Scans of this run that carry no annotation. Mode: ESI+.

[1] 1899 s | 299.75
	104.0501  49
	156.8003  48
	158.1582  74
	181.0372  115
	195.0901  60
	211.1872  574
	212.2302  54
	213.1812  120
	225.1157  281
	227.1448  55
	231.1168  55
	238.9946  91
	241.0093  92
	253.1198  317
	254.2657  60
	255.0873  236
	267.1153  148
	271.0601  999
	272.0703  87
	281.0979  315
	282.1691  90
	283.1553  52

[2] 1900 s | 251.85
	125.1253  12
	134.9834  30
	137.0857  23
	141.0712  20
	163.1859  17
	177.1396  11
	179.1168  21
	181.0304  14
	189.1168  15
	191.0509  66
	193.1814  150
	194.2116  14
	195.2024  13
	205.0517  36
	207.0931  999
	208.1104  22
	209.0688  19
	219.0338  47
	221.1727  13
	223.1612  21
	233.0693  144
	234.1861  18

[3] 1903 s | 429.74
	287.2369  354
	301.2483  786
	302.2446  531
	309.3549  658
	311.3170  999
	316.3234  393
	317.2197  498
	340.8984  795
	354.2397  579
	361.1995  462
	369.4086  423
	371.3997  389
	383.2119  791
	385.2421  543
	387.3715  377
	392.9630  435
	396.4244  438
	397.3836  544
	398.3659  431
	410.4179  687
	411.1684  916
	412.3285  363

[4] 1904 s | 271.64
	104.1317  233
	111.0165  238
	134.9844  601
	158.1644  416
	159.1731  405
	173.0423  127
	181.1557  364
	185.1060  277
	186.0937  134
	197.1694  178
	199.0428  202
	203.1933  374
	211.1731  322
	213.0095  327
	225.1600  884
	226.9568  470
	235.0419  278
	239.1955  491
	242.9442  447
	253.1729  999
	254.1241  184
	262.2125  134

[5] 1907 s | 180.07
	57.0255  55
	105.0964  21
	117.0827  28
	119.0865  58
	120.0862  23
	121.1144  81
	123.0702  999
	132.9803  49
	134.9875  190
	137.0812  229
	138.1458  44
	139.1199  37
	145.0006  26
	146.9255  67
	148.0904  31
	148.9578  24
	151.1401  62
	152.0742  18
	152.9844  47
	161.0152  242
	162.1131  87
	163.1687  162

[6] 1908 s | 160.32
	72.0724  46
	83.0996  98
	84.9889  27
	90.1063  110
	91.9944  132
	100.0431  203
	101.0447  439
	102.0382  39
	103.0511  31
	105.1007  84
	114.0296  168
	114.9184  279
	117.0353  153
	118.0582  50
	125.0906  39
	126.0399  36
	128.1166  163
	131.1601  124
	132.1436  93
	133.0255  239
	142.0946  401
	143.1315  999

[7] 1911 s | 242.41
	124.9829  64
	127.0697  62
	128.0357  320
	145.0975  999
	153.1428  74
	165.1116  54
	171.0650  92
	175.0306  250
	180.9841  111
	182.1152  62
	183.0451  72
	196.1659  52
	197.0416  290
	198.2439  79
	199.1097  271
	207.1441  45
	209.1205  242
	211.2193  244
	215.1154  44
	223.0808  92
	224.0374  136
	225.0355  532

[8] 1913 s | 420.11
	149.0952  172
	155.0284  79
	171.1243  89
	275.1187  184
	277.2427  693
	293.1281  999
	294.2343  193
	295.1848  109
	305.3154  230
	321.1500  246
	329.1796  70
	331.2866  72
	333.2471  163
	347.1279  67
	351.0849  77
	359.0727  82
	361.2194  142
	373.1139  163
	375.2068  79
	387.3212  450
	401.2292  317
	402.2371  89

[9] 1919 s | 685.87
	349.1825  258
	428.7353  310
	555.4231  253
	558.4449  421
	571.0309  227
	572.1853  395
	573.4781  549
	575.6841  318
	597.4819  346
	598.5052  447
	612.8787  297
	624.6610  465
	625.4257  273
	627.6786  655
	639.0750  295
	652.4831  707
	653.4517  999
	654.4745  365
	655.5631  271
	666.9956  651
	667.7722  448
	668.7125  378

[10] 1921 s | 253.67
	81.0140  131
	123.1068  265
	125.1056  105
	135.0587  137
	137.0327  127
	165.0800  101
	166.9490  400
	177.2200  127
	179.0878  258
	181.1569  193
	193.1211  457
	195.1071  461
	207.1230  339
	208.2017  132
	209.1403  999
	210.1335  104
	211.1306  189
	217.1324  200
	221.1311  744
	225.1622  236
	235.0779  926
	236.0702  210

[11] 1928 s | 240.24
	110.9694  70
	135.0727  93
	151.0670  80
	153.0316  472
	154.0358  42
	155.1386  45
	163.0510  61
	164.0699  52
	167.0780  240
	181.1575  76
	193.0057  77
	194.0818  43
	195.0705  999
	196.0456  168
	197.1238  91
	203.1926  40
	207.0395  307
	208.0699  71
	209.0820  56
	221.1324  265
	222.1006  90
	223.1190  80

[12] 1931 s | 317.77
	167.1369  506
	187.0909  59
	191.1422  73
	197.0575  42
	203.0372  157
	205.1182  65
	230.2169  44
	249.0876  81
	256.3155  999
	257.0715  87
	259.0249  103
	260.1371  45
	261.1935  46
	270.9712  458
	273.0362  102
	274.0723  132
	281.1623  76
	285.1026  152
	287.8537  42
	289.3569  42
	299.1038  279
	300.2946  179

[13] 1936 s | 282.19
	164.9505  110
	179.1545  74
	195.1107  561
	207.1401  87
	209.1186  113
	211.1128  79
	221.0351  85
	223.2162  262
	225.1705  114
	235.0739  111
	236.9625  999
	238.0150  80
	239.0523  76
	247.2020  73
	249.1687  301
	250.2020  192
	251.1933  89
	253.1015  68
	263.1383  279
	264.1187  203
	265.0757  383
	266.0506  60

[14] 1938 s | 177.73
	62.9531  25
	95.0595  31
	105.0440  62
	106.9913  57
	110.0648  14
	121.1498  136
	131.0196  98
	131.9801  16
	133.1315  79
	134.0406  10
	135.1670  48
	145.0781  14
	149.0652  999
	150.0731  81
	159.1098  160
	160.0269  63
	161.0853  110

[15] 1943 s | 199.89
	68.9500  53
	81.0340  54
	83.0319  56
	97.0709  40
	108.1096  108
	111.0440  207
	130.9856  91
	137.1151  41
	139.0124  68
	141.1562  44
	153.0771  400
	154.1319  55
	155.0039  261
	156.1988  55
	157.1166  62
	163.1539  80
	167.0033  999
	168.0708  103
	171.0612  54
	181.0277  561
	182.0305  186
	183.0968  59

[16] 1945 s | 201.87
	63.0036  109
	95.1092  42
	108.0009  230
	109.0794  51
	113.0709  44
	123.1462  65
	125.0807  45
	132.9979  42
	141.0689  293
	142.1078  50
	145.0242  65
	155.0565  119
	156.9954  161
	159.1235  119
	164.9028  102
	167.1103  52
	168.9903  314
	173.0465  62
	175.0902  83
	183.0427  999
	184.1133  269
	185.0942  121

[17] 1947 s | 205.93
	62.9968  35
	80.9871  55
	86.0032  40
	90.9575  456
	119.0221  169
	133.0416  53
	135.0762  47
	145.0450  82
	147.0699  999
	159.0764  305
	160.1856  59
	162.1548  49
	163.1617  141
	169.0916  47
	173.0195  113
	174.1278  47
	175.1038  101
	177.0388  167
	178.0281  33
	187.0813  586
	188.0249  260
	189.1005  128

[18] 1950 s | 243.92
	82.9870  71
	106.9878  63
	124.9631  70
	127.0244  51
	128.1161  270
	139.1013  56
	145.1323  999
	155.1680  100
	159.0442  61
	171.1575  41
	174.9318  559
	181.1369  90
	183.1716  94
	187.0241  40
	197.0091  221
	198.1629  55
	198.9286  331
	211.1182  322
	215.0636  50
	225.1596  377
	226.1704  114
	227.1670  81

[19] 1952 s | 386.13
	171.0880  172
	203.2045  112
	272.0583  109
	273.1595  312
	287.1140  936
	297.3369  87
	313.1581  114
	317.1415  149
	319.0723  92
	327.0152  254
	329.2430  129
	339.0952  292
	341.2070  149
	343.3091  83
	349.0457  117
	351.1783  94
	353.1899  421
	355.3923  999
	357.2401  79
	367.2454  448
	368.2508  179
	369.2600  216

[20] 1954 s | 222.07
	91.0453  65
	122.8857  46
	127.1334  78
	137.1283  63
	149.1287  59
	153.0666  33
	155.0085  572
	161.0870  38
	161.9996  51
	163.1342  207
	165.0988  138
	175.0904  78
	177.1326  227
	177.9933  52
	179.1069  999
	191.1985  546
	193.1735  36
	203.1409  111
	204.1460  42
	205.1214  169
	206.1348  153
	207.1481  151

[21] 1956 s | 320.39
	151.0839  35
	165.1398  41
	205.1544  31
	207.1654  44
	231.1193  44
	235.2088  37
	247.0988  38
	257.3055  336
	259.3126  39
	261.1237  146
	262.0455  33
	263.1840  73
	273.2076  33
	274.1334  66
	275.1347  94
	277.1897  82
	287.2332  999
	288.2500  215
	291.2679  42
	301.1502  221
	302.1895  154
	303.0966  147

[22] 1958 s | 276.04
	134.9439  135
	147.0631  152
	149.1352  176
	161.0907  132
	163.1636  108
	165.1176  113
	177.2047  107
	191.1884  187
	203.1070  325
	205.1563  192
	207.1259  517
	213.2376  129
	217.0554  414
	229.0652  421
	230.9934  319
	233.2155  518
	243.1257  284
	245.1935  116
	247.2348  123
	257.1470  999
	258.0734  298
	259.1166  368

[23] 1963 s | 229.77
	83.0174  54
	108.0940  27
	111.0022  126
	124.9843  999
	127.0813  101
	138.9533  78
	143.0997  38
	153.1941  16
	154.9184  29
	161.1183  20
	169.0856  28
	171.1378  24
	173.0750  25
	183.0150  129
	183.7929  196
	184.9267  67
	187.0791  24
	192.9633  29
	197.0173  109
	199.2018  16
	211.0931  128
	212.1614  39

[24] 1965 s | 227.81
	91.0174  16
	125.1152  29
	139.1271  21
	140.0492  19
	141.0776  265
	142.0898  11
	151.0194  12
	153.1948  12
	159.0063  194
	181.0697  32
	182.9786  999
	184.0265  62
	195.0794  76
	196.2384  14
	209.0007  35
	210.1867  15

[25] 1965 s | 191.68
	62.9770  119
	105.0432  66
	115.1422  90
	119.0362  138
	121.1544  76
	123.0408  186
	130.0397  84
	130.9755  130
	134.0541  100
	135.1119  185
	136.0718  82
	144.9938  434
	146.0748  77
	147.1538  67
	148.1284  66
	149.1894  193
	155.1549  81
	159.0354  131
	163.1239  145
	172.9736  999
	174.0239  765
	175.0320  73

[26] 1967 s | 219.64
	82.9277  114
	91.0736  65
	128.9710  64
	133.0156  32
	141.0366  69
	145.0412  156
	147.0813  50
	151.0605  47
	157.2012  38
	159.1364  127
	161.1688  30
	163.1207  40
	173.0423  999
	174.9512  142
	176.1539  46
	177.1451  48
	187.0906  78
	188.2363  22
	191.0993  103
	200.9130  335
	202.0873  89
	203.1208  124

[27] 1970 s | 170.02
	57.0704  52
	69.0756  44
	75.1069  61
	81.0457  56
	95.0465  313
	96.0483  46
	107.0935  41
	109.0968  154
	110.0440  102
	111.1151  152
	123.0391  115
	124.0776  128
	125.0759  285
	128.0929  48
	137.0666  416
	138.1035  305
	141.0663  81
	142.1620  41
	151.0253  718
	152.0863  999
	153.0993  94
	155.1277  50

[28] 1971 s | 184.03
	68.9339  38
	86.0834  149
	95.0994  26
	97.0948  113
	104.9662  70
	109.0259  48
	111.0979  28
	121.1427  24
	123.1638  109
	125.1009  344
	137.1290  39
	138.9825  85
	140.0529  35
	141.0064  59
	142.1230  52
	147.1567  27
	151.0985  194
	152.0644  35
	155.1205  40
	165.0029  999
	166.0268  279
	167.0421  41

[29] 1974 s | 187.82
	67.0264  47
	69.0446  162
	83.0202  181
	96.0160  64
	110.9155  822
	111.9962  68
	124.0912  50
	124.9800  269
	125.9187  48
	127.0435  109
	128.9330  63
	131.0161  203
	132.0829  50
	142.0645  281
	143.1033  321
	145.1407  142
	146.0087  34
	155.0143  999
	159.1351  153
	168.9560  479
	170.0564  168
	171.0852  197

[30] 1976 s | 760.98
	477.6651  326
	478.6965  293
	496.1158  472
	503.3338  435
	504.5328  510
	518.7657  250
	531.5459  275
	545.6384  337
	577.5359  258
	618.6410  303
	673.1069  324
	699.6110  381
	700.6943  328
	701.6398  342
	714.2411  249
	717.6127  244
	723.8705  257
	727.6282  844
	728.5570  468
	729.5570  999
	741.6012  755
	743.6376  271

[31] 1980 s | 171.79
	67.0100  32
	69.0500  53
	71.0785  24
	83.0592  36
	89.0452  29
	97.0818  26
	101.0871  46
	109.0577  45
	109.9735  601
	111.0606  345
	112.0144  37
	113.1448  32
	124.9786  119
	127.0618  48
	135.1727  76
	138.9703  426
	140.0450  23
	143.0996  53
	144.0616  27
	153.0436  999
	153.9019  262
	154.8996  55

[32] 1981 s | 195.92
	80.9693  327
	89.0372  97
	96.9911  99
	109.1402  65
	121.0861  217
	123.0954  67
	133.1324  108
	134.1547  259
	135.0377  462
	136.0741  117
	137.0788  129
	139.0827  201
	149.0926  401
	151.0782  296
	153.1540  80
	163.1202  999
	164.1295  115
	165.0954  114
	167.1992  144
	177.0685  855
	178.0670  375
	179.0812  181

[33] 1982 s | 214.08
	82.9800  54
	125.0627  50
	126.9783  100
	129.1609  58
	137.1478  43
	139.0571  162
	153.0254  713
	154.0635  86
	155.1457  76
	163.1715  52
	167.0576  99
	168.0231  91
	168.9828  428
	171.1323  68
	177.1390  61
	179.0794  39
	181.0271  999
	182.1088  100
	183.1192  169
	195.0746  730
	196.1499  218
	197.1100  112

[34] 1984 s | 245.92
	80.9546  127
	102.1117  144
	129.0980  153
	131.1357  122
	140.9178  399
	157.1288  146
	159.1540  149
	171.0106  252
	176.9949  389
	184.2370  134
	187.0356  311
	189.0794  132
	199.1201  530
	201.0302  291
	202.1711  141
	209.0715  194
	213.1499  754
	214.1769  138
	217.0360  187
	227.0604  999
	228.2353  791
	229.1793  234

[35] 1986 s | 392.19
	149.0733  999
	167.0542  189
	249.1505  73
	260.1768  60
	260.8996  102
	277.2050  93
	278.9577  367
	281.1605  76
	293.2642  26
	305.3451  25
	323.1636  32
	331.2695  34
	333.2293  140
	335.2268  64
	345.1248  65
	347.2504  49
	349.2361  22
	359.2625  98
	361.2737  88
	373.2191  120
	374.0730  135
	375.2760  66

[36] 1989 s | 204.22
	91.0077  79
	112.1192  112
	113.0164  13
	119.0497  30
	129.0873  999
	130.1069  69
	131.1630  13
	133.1106  22
	135.1265  23
	147.1328  37
	157.0419  261
	159.0721  285
	160.1337  24
	161.1075  19
	169.0890  11
	170.9834  49
	175.0847  355
	176.1650  40
	177.2137  27
	185.0070  48
	186.0508  54
	187.0686  37

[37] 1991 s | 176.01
	62.9601  76
	105.0520  147
	108.0630  63
	112.0712  74
	115.9967  473
	117.1266  30
	119.0861  56
	121.0772  34
	129.0323  435
	131.1100  617
	132.1388  55
	133.0636  115
	140.1370  40
	142.9966  35
	147.0735  636
	148.1389  57
	149.1225  50
	157.0547  855
	158.0643  999
	159.1726  223
	160.1371  50
	168.1181  36

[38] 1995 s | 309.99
	111.0371  156
	164.9832  298
	174.9691  142
	179.0350  168
	221.2166  470
	241.0350  196
	249.2894  210
	250.9223  475
	253.1726  93
	263.0901  312
	264.1576  157
	265.1285  330
	266.1635  153
	273.0605  122
	274.0988  110
	277.2128  999
	278.1339  343
	279.1123  103
	281.1993  99
	282.2322  129
	291.1877  872
	292.1868  353

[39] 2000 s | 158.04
	58.0713  14
	62.9521  16
	70.0938  14
	72.0639  75
	87.0865  13
	89.0405  999
	90.9821  242
	96.9999  15
	110.1234  21
	111.1518  62
	113.1074  18
	115.0827  44
	121.1527  18
	125.0563  723
	126.0443  51
	129.0075  50
	139.0782  194
	140.0921  49
	141.0445  209

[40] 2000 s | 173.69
	66.0209  33
	69.0496  40
	80.9914  42
	82.9291  80
	85.0346  203
	95.0018  108
	104.8964  68
	109.0749  48
	113.1013  335
	124.9390  74
	127.1416  115
	128.0504  44
	129.0163  92
	129.9427  67
	131.1210  64
	137.8363  36
	139.1131  33
	140.9948  83
	142.9089  291
	145.0323  131
	155.0333  999
	156.0731  112

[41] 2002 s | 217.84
	80.9690  999
	82.9528  106
	90.9079  444
	129.1488  117
	139.1198  64
	143.1256  70
	144.1451  59
	145.0568  70
	149.0021  476
	155.1625  126
	157.1903  271
	159.1088  147
	171.0513  467
	172.0060  94
	173.1004  511
	174.2165  85
	175.0968  208
	185.1020  248
	189.1272  252
	199.0273  707
	200.1973  507
	201.1892  147

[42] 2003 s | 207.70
	63.0123  94
	80.9931  224
	90.9189  142
	110.9262  50
	120.9717  78
	123.1623  47
	131.0813  123
	139.1342  46
	147.1583  132
	149.0421  177
	150.0411  75
	161.1916  164
	163.0429  999
	165.1427  55
	175.0073  539
	176.0709  179
	179.1574  86
	180.1849  57
	189.0637  668
	190.0694  270
	191.0242  97
	193.1473  49

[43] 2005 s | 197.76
	80.9602  80
	82.9048  196
	111.0151  106
	113.0822  71
	121.9629  105
	122.9299  248
	125.0605  310
	130.0914  49
	137.1121  204
	139.0645  221
	151.0488  106
	152.0805  81
	153.0399  227
	154.0662  162
	155.0684  55
	165.0286  999
	166.1159  177
	169.1017  64
	170.1798  39
	179.0414  715
	180.0323  261
	181.1066  60

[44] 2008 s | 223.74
	86.9891  57
	103.0224  75
	122.9604  53
	125.1272  72
	127.1351  91
	137.0486  80
	155.0951  574
	163.0402  109
	165.0675  138
	177.0535  536
	178.0141  271
	179.0744  835
	180.1444  132
	181.0685  48
	191.1093  999
	192.0654  130
	196.1247  68
	205.0946  223
	206.1277  337
	207.1285  210
	208.1758  46
	209.1253  45

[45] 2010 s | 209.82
	82.9432  83
	93.0269  89
	95.0480  45
	97.0053  41
	109.0681  46
	111.0586  173
	121.0775  58
	123.0966  107
	125.1132  40
	133.1615  44
	137.0858  53
	149.1225  161
	151.0168  201
	163.0212  276
	165.1416  169
	167.1365  61
	173.0823  129
	177.0499  811
	181.0025  124
	190.9902  999
	191.9006  183
	192.9839  61

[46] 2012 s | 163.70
	57.0685  13
	62.9431  58
	73.0612  22
	84.8707  74
	89.0547  151
	91.0868  18
	95.0323  20
	101.0220  53
	105.0588  226
	107.0769  484
	108.0957  15
	117.0846  58
	119.9512  186
	120.8974  999
	122.0644  37
	128.0834  32
	131.0969  68
	132.0648  30
	135.1779  61
	144.9755  507
	145.9993  61
	147.0955  16

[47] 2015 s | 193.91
	95.0241  48
	105.0934  93
	113.1036  48
	117.1259  83
	121.0665  45
	122.9589  120
	124.9200  79
	133.0890  216
	134.9842  776
	136.1440  55
	137.1104  44
	147.0270  81
	149.1013  290
	150.0724  77
	151.0663  141
	157.1591  113
	161.0014  161
	165.0528  67
	175.1102  999
	176.0508  224
	177.0431  59
	180.2318  50

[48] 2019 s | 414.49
	171.0940  77
	189.0358  107
	301.1619  999
	302.1546  184
	303.1957  17

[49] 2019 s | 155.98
	56.9141  29
	69.0660  36
	74.0996  11
	81.0343  24
	83.0755  32
	95.0846  109
	96.1121  27
	97.0788  36
	110.0500  999
	111.1147  46
	112.0530  35
	112.9659  23
	123.1244  410
	124.1438  29
	127.1254  63
	128.1617  10
	137.0713  326
	138.0438  265
	139.0248  50
	140.1486  26

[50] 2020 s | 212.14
	80.9835  105
	122.9942  302
	125.0678  438
	126.1328  70
	127.1191  116
	135.0506  78
	137.1234  72
	139.0141  95
	149.0124  167
	151.0980  234
	153.1644  119
	165.0558  311
	166.0297  115
	167.1391  999
	168.1092  133
	175.2254  76
	179.0535  585
	180.1836  75
	183.0752  216
	193.1342  766
	194.1016  367
	195.0762  123

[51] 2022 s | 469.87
	171.0487  108
	188.9759  50
	259.3016  57
	315.1856  87
	327.9859  55
	329.2969  999
	330.2689  114
	346.0608  44
	353.1069  50
	355.0022  50
	397.3941  46
	399.0670  52
	401.1709  56
	409.3000  80
	411.2462  72
	422.8673  89
	423.5016  91
	425.2748  60
	437.3863  229
	444.3801  53
	451.0778  212
	452.2498  73

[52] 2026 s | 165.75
	62.8917  33
	74.0640  33
	75.0490  90
	80.9638  65
	93.0548  58
	95.0231  24
	103.0720  54
	105.0168  29
	107.0485  66
	109.1327  61
	120.0083  647
	121.0851  243
	122.1000  107
	123.0417  76
	129.0495  24
	133.0882  91
	136.9793  125
	138.1473  30
	146.9926  999
	148.0214  200
	149.0946  129
	156.0373  25

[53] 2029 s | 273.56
	87.9711  136
	90.9803  276
	102.1112  87
	104.0531  682
	106.0332  168
	111.0173  90
	159.1014  391
	161.0869  112
	200.9696  182
	204.9693  964
	212.2537  205
	213.0292  252
	214.2531  114
	215.0494  292
	227.0441  387
	229.0975  230
	230.2095  127
	241.1279  642
	242.9727  104
	245.2057  167
	255.0434  923
	256.2058  999

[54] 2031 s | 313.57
	177.1181  112
	181.1859  178
	187.1410  279
	195.0444  199
	200.9595  105
	205.0790  132
	209.0283  134
	222.9233  149
	227.0680  470
	238.9071  115
	241.0135  209
	244.9749  307
	253.0271  424
	255.0121  388
	267.0486  673
	269.2229  982
	271.3042  428
	276.9605  390
	281.2169  434
	285.1385  140
	295.0408  999
	296.0414  141

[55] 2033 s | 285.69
	148.9358  168
	159.1155  157
	165.0144  195
	181.0559  245
	195.1869  143
	197.2302  126
	199.1046  448
	209.1648  116
	213.0944  230
	214.9350  179
	217.0857  712
	223.1049  137
	225.0239  313
	239.2079  999
	241.1402  662
	243.1635  173
	249.1455  193
	253.1504  579
	256.7744  159
	266.9808  879
	268.2054  961
	268.9762  141

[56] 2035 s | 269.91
	135.0491  134
	165.1796  111
	172.0689  138
	181.1605  273
	183.1042  308
	185.1673  125
	193.1988  159
	195.0833  113
	197.0694  171
	201.0378  360
	209.2041  766
	211.1551  181
	223.0034  322
	224.0906  120
	225.1130  999
	226.1212  115
	227.1890  117
	233.0813  339
	237.0765  728
	240.9227  155
	251.0946  764
	252.1111  215

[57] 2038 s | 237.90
	122.9707  469
	133.0671  286
	136.1240  239
	137.1590  130
	139.0626  133
	151.0516  173
	169.0208  145
	170.0337  133
	177.0969  798
	178.0665  136
	179.1357  468
	181.0772  152
	191.1387  410
	193.1425  691
	195.1679  197
	201.0796  247
	205.0358  619
	207.1626  280
	209.2051  139
	219.0378  999
	220.0990  485
	221.0407  966

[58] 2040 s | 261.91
	125.1549  52
	134.9509  355
	142.9839  69
	173.0626  48
	175.0555  55
	188.9918  57
	193.0194  64
	199.2047  34
	200.1618  97
	201.1754  121
	203.0501  671
	205.0720  84
	215.1628  121
	217.1982  150
	219.2589  85
	228.9822  260
	231.0870  49
	233.1718  67
	235.0718  57
	243.0551  999
	244.1070  230
	245.0809  60

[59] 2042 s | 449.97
	199.1166  193
	215.1696  101
	279.1676  71
	291.2492  79
	307.3271  259
	308.1906  121
	323.0117  69
	335.0122  151
	337.2017  999
	338.3414  118
	377.2159  158
	381.1655  181
	389.1586  209
	391.1492  318
	403.0117  260
	405.2423  106
	412.8749  79
	417.3141  338
	418.4042  125
	431.2349  446
	432.2264  153
	433.4060  93

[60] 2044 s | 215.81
	83.9950  365
	101.0824  48
	110.8733  69
	124.9688  67
	127.1584  510
	136.0641  333
	153.0629  67
	155.0311  96
	157.0204  227
	159.1666  68
	168.2198  74
	168.9990  245
	170.1044  50
	171.1167  184
	173.1062  80
	179.1816  74
	183.0087  474
	185.0800  58
	186.9370  71
	197.0289  999
	198.1598  449
	199.1005  66

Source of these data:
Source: Mus musculus
Instrument: LTQ FT
Preparation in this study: Tissue sections analysed by nanospray desorption electrospray ionization (nanoDESI) on LTQ FT with data-dependent acquisition; various spray solvents (methanol, acetonitrile, acetone, ethyl acetate) and m/z ranges.
Time: embryonic day 12.5
Material: abdomen tissue section
Project: mouse embryo tissue section nanoDESI data dependent collection
MassIVE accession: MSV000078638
